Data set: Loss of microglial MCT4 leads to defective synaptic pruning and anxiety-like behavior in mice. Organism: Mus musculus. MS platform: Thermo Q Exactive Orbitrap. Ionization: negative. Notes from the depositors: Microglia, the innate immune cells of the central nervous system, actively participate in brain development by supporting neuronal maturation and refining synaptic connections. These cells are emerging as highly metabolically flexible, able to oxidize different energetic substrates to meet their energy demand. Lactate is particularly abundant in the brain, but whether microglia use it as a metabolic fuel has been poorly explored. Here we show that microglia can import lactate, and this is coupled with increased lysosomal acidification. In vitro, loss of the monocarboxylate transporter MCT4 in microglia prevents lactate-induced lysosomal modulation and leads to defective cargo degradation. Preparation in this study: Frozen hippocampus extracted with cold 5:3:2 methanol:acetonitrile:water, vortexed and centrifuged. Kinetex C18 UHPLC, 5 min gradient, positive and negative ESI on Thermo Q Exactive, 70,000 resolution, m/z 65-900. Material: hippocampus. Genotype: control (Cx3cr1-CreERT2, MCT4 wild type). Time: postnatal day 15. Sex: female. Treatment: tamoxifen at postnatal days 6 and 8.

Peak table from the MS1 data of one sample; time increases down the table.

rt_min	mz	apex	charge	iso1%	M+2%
0.73	207.989	1.3e4	-	-	-
0.73	248.978	8.5e3	-	-	-
0.74	168.027	7.5e4	-	-	-
0.74	204.970	6.8e4	-	-	-
0.74	134.972	5.1e4	-	-	-
0.74	207.998	3.6e4	-	-	-
0.74	115.919	3.2e4	-	-	-
0.74	185.090	2.7e4	-	-	-
0.74	240.996	2.6e4	-	-	-
0.74	192.036	2.3e4	-	-	-
0.74	222.014	1.5e4	-	-	-
0.74	213.049	1.3e4	-	-	-
0.74	146.023	7.8e3	-	-	-
0.74	150.066	6.3e3	-	-	-
0.75	204.912	1.0e5	-	-	-
0.75	162.967	8.8e4	-	-	-
0.75	274.916	7.3e4	-	-	-
0.75	116.958	6.9e4	-	-	-
0.75	164.956	6.2e4	-	-	-
0.75	220.944	6.0e4	-	-	-
0.75	288.874	6.0e4	-	-	-
0.75	160.948	5.6e4	-	-	-
0.75	166.935	5.4e4	-	-	-
0.75	176.983	4.9e4	-	-	-
0.75	180.951	3.7e4	-	-	-
0.75	191.994	2.5e4	-	-	-
0.76	168.951	8.8e4	-	-	-
0.76	232.965	8.4e4	-	-	-
0.76	302.911	7.4e4	-	-	-
0.76	222.902	7.0e4	-	-	-
0.76	318.885	6.9e4	-	-	-
0.76	316.927	6.4e4	-	-	-
0.76	290.890	5.5e4	-	-	-
0.76	220.965	4.1e4	-	-	-
0.76	178.972	3.4e4	-	-	-
0.76	288.932	3.3e4	-	-	-
0.76	300.953	2.9e4	-	-	-
0.76	304.906	2.8e4	-	-	-
0.76	246.981	2.8e4	-	-	-
0.76	384.914	2.6e4	-	-	-
0.76	178.941	2.1e4	-	-	-
0.76	198.074	2.1e4	-	-	-
0.76	102.955	2.1e4	-	-	-
0.76	236.917	2.0e4	-	-	-
0.76	302.969	2.0e4	-	-	-
0.76	270.900	1.7e4	-	-	-
0.76	456.855	1.6e4	-	-	-
0.76	320.880	1.6e4	-	-	-
0.76	284.916	1.4e4	-	-	-
0.76	251.989	1.3e4	-	-	-
0.76	266.912	1.1e4	-	-	-
0.76	116.971	1.1e4	-	-	-
0.76	264.913	1.0e5	-	-	-
0.76	182.967	9.1e4	-	-	-
0.76	250.955	7.5e4	-	-	-
0.76	332.901	6.6e4	-	-	-
0.76	262.955	6.3e4	-	-	-
0.76	334.916	5.1e4	-	-	-
0.76	236.939	5.0e4	-	-	-
0.76	234.981	4.6e4	-	-	-
0.76	330.942	4.3e4	-	-	-
0.76	318.942	3.7e4	-	-	-
0.76	334.859	3.4e4	-	-	-
0.76	400.888	3.0e4	-	-	-
0.76	414.904	2.9e4	-	-	-
0.76	484.849	2.6e4	-	-	-
0.76	320.900	2.6e4	-	-	-
0.76	482.890	2.3e4	-	-	-
0.76	402.904	2.2e4	-	-	-
0.76	316.984	2.1e4	-	-	-
0.76	398.929	2.0e4	-	-	-
0.76	468.875	1.8e4	-	-	-
0.76	400.945	1.6e4	-	-	-
0.76	207.968	1.2e4	-	-	-
0.77	348.932	8.6e4	-	-	-
0.77	180.972	7.3e4	-	-	-
0.77	332.958	6.0e4	-	-	-
0.77	278.929	5.4e4	-	-	-
0.77	346.916	5.2e4	-	-	-
0.77	248.996	5.2e4	-	-	-
0.77	264.934	4.7e4	-	-	-
0.77	263.012	3.2e4	-	-	-
0.77	416.919	3.0e4	-	-	-
0.77	360.932	3.0e4	-	-	-
0.77	498.865	2.9e4	-	-	-
0.77	248.960	2.8e4	-	-	-
0.77	444.893	2.8e4	-	-	-
0.77	444.914	2.8e4	-	-	-
0.77	428.919	2.6e4	-	-	-
0.77	496.906	2.2e4	-	-	-
0.77	580.868	2.1e4	-	-	-
0.77	582.826	2.0e4	-	-	-
0.77	414.961	1.9e4	-	-	-
0.77	344.979	1.9e4	-	-	-
0.77	344.958	1.9e4	-	-	-
0.77	412.945	1.9e4	-	-	-
0.77	348.896	1.5e4	-	-	-
0.77	430.898	1.2e4	-	-	-
0.77	345.015	1.2e4	-	-	-
0.77	240.973	1.2e4	-	-	-
